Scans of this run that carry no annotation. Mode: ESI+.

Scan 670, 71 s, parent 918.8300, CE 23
(208.9422 100%)  (309.3016 89%)  (379.9068 94%)  (396.3173 95%)  (458.4832 98%)  (596.0481 97%)

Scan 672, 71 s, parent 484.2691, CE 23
(51.9194 78%)  (65.0012 75%)  (71.9282 99%)  (88.0579 92%)  (120.9364 83%)  (161.0409 81%)  (184.2093 83%)  (209.1171 100%)  (236.7426 82%)  (247.0102 85%)  (319.8269 89%)  (335.2757 81%)

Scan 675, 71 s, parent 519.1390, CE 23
(66.0511 51%)  (106.0831 57%)  (202.0890 100%)  (203.8148 48%)  (206.0249 48%)  (252.2962 49%)  (257.0361 46%)  (293.1666 48%)  (299.0624 70%)  (354.1423 55%)  (358.2812 47%)  (389.3424 49%)  (393.7780 48%)  (414.0687 50%)  (415.0348 51%)

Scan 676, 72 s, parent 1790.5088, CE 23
(156.7471 67%)  (202.0658 100%)  (217.7161 77%)  (602.8282 77%)  (603.4143 73%)  (610.9860 71%)  (745.7762 66%)  (1255.0574 71%)  (1393.7877 90%)

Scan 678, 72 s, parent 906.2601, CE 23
(264.1346 50%)  (355.0713 89%)  (426.7610 58%)  (429.0898 100%)  (454.5529 56%)  (565.9453 51%)  (804.4205 62%)

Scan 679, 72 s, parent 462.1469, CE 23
(77.0677 100%)  (114.1037 79%)  (225.8712 82%)  (287.9774 73%)  (313.1398 84%)  (356.0423 84%)  (416.4909 78%)  (419.1938 78%)  (430.0707 81%)

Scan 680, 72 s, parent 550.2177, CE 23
(171.0307 53%)  (202.0657 100%)  (251.2546 61%)  (256.0110 60%)  (271.3074 55%)  (375.1684 52%)  (481.5831 51%)

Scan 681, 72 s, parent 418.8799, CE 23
(58.1097 100%)  (63.2416 90%)  (71.2705 89%)  (85.2982 93%)  (99.5890 81%)  (104.5280 86%)  (106.9064 89%)  (116.6365 92%)  (223.5237 88%)  (266.4921 86%)  (396.3736 88%)

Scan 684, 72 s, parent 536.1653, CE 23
(91.9474 20%)  (107.9976 21%)  (263.9568 22%)  (281.0508 37%)  (299.0616 100%)  (460.1062 27%)  (494.5854 22%)  (503.1086 58%)

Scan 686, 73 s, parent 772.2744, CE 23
(196.9728 82%)  (221.0854 100%)  (239.0957 93%)  (295.1042 81%)  (300.3312 82%)  (478.7017 90%)  (556.0215 98%)  (746.2181 84%)

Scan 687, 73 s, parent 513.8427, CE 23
(137.0111 19%)  (142.0628 16%)  (160.8422 18%)  (203.0850 100%)

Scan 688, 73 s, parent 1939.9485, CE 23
(205.1723 98%)  (304.6096 82%)  (374.4805 81%)  (853.3650 91%)  (1088.2097 98%)  (1409.9408 100%)

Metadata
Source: Homo sapiens
Instrument: Thermo Orbitrap Exploris 240
Run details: strain: HFF-hTERT fibroblasts; material: cultured fibroblast cells; treatment: HCMV infection (TB40/E-GFP); time: 24 hours post infection
Title: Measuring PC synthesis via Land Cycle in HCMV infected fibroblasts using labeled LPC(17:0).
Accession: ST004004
